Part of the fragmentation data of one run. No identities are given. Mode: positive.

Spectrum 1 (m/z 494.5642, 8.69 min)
96.0920 3
98.9827 7
116.9961 4
137.0976 2
163.1452 2
165.1289 2
166.0568 2
175.1499 2
193.1669 3
271.3183 3
341.2711 3
342.3475 2
346.9918 3
354.1807 2
375.3248 4
416.2104 2
435.3410 2
441.8176 5
457.4412 2
491.4266 2
492.5475 6
494.5675 100

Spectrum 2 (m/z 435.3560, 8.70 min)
80.9740 8
91.0523 4
98.9637 4
98.9857 100
116.9956 12
125.0949 5
133.0878 7
169.0339 4
180.0088 5
183.9802 3
194.9965 10
195.9968 4
197.0136 8
199.1876 3
247.1984 4
281.0831 3
283.0823 4
293.2378 4
298.2141 4
377.1875 5
381.2652 5
433.2945 10

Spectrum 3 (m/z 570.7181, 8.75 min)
115.1128 9
117.0950 10
118.0952 8
165.0918 8
168.1446 8
175.1379 13
178.1236 10
186.1232 9
234.1747 8
244.1635 9
247.8282 10
252.2589 8
267.2890 7
303.2018 11
368.3550 9
380.2439 8
435.1092 9
551.4022 7
567.4539 9
568.4069 14
568.5789 18
570.7229 100

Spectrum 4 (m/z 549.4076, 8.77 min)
108.0888 17
115.0770 20
117.0919 100
137.1120 15
146.1113 20
175.1342 42
204.1446 9
206.1311 6
213.1495 6
233.1723 10
235.1793 6
282.2752 6
291.2121 9
296.2576 10
297.2590 7
299.2907 6
349.2636 9
378.2801 7
454.8804 7
546.4724 6
547.3062 6
547.4778 14

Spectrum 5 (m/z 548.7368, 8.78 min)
81.0314 8
99.0799 11
101.0935 8
108.0882 10
115.0748 17
117.0916 92
137.1087 22
146.1125 28
149.1464 9
158.1315 7
166.1324 10
169.0326 6
171.1376 6
175.1349 100
176.1345 17
200.0188 7
233.1752 39
235.8213 7
291.2110 17
312.3012 7
407.3055 6
425.3260 6

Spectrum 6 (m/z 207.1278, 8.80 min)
113.0282 7
121.0860 7
146.0737 8
148.0881 9
150.0729 8
164.0924 7
165.1146 59
166.1017 16
168.0991 8
207.1246 100

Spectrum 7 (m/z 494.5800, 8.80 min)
97.1047 22
98.9851 100
101.0727 31
135.1161 32
155.0880 28
270.3084 34
374.3952 33
435.2318 28
437.2227 20
439.2920 17
467.1144 21
492.5440 25

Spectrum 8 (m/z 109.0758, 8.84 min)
98.5128 4
107.5188 6
109.0763 100

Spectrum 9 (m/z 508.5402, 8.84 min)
109.1051 4
133.0885 5
198.0571 5
214.2560 3
254.0518 4
256.2709 12
283.1749 3
283.2616 4
284.1760 3
284.2957 6
296.0041 5
298.2403 6
310.3122 3
424.3659 4
458.0086 7
471.3576 4
481.3746 4
505.3163 5
506.3363 3
506.3595 4
506.5792 4
508.5468 100

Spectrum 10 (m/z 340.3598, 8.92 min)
85.0425 3
97.0995 7
102.0890 3
122.0831 5
127.0944 3
128.1092 3
152.0422 4
172.0914 4
214.2225 3
223.2047 3
227.1266 3
254.2842 5
304.3101 3
321.3246 7
338.2271 3
338.3430 17
340.3593 100

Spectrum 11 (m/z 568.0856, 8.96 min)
108.0840 11
115.0745 10
117.0903 84
137.1087 29
146.1123 42
175.1315 66
204.1460 20
204.9207 10
233.1752 34
234.1720 15
252.2702 12
282.2805 100
291.2140 18
299.3051 19
309.3278 12
310.0651 13
310.3083 68
311.3170 34
367.2790 15
416.3066 14
565.5654 67
566.5718 41

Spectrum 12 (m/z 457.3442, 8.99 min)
83.0772 5
101.0022 4
185.8831 7
188.0534 6
231.0046 4
277.2085 6
311.2866 4
378.9181 4
389.2078 5
418.2473 4
455.3071 4
455.3450 16
457.3424 100

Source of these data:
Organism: Homo sapiens
Mass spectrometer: maXis impact HD
Study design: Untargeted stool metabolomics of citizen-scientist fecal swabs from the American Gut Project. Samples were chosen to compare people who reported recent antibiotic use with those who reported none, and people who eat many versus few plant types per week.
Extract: 90% ethanol-water
Method: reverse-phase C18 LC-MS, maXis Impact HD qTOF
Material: stool (fecal swab)
Dataset: American Gut Phase 1 - Metabolomics
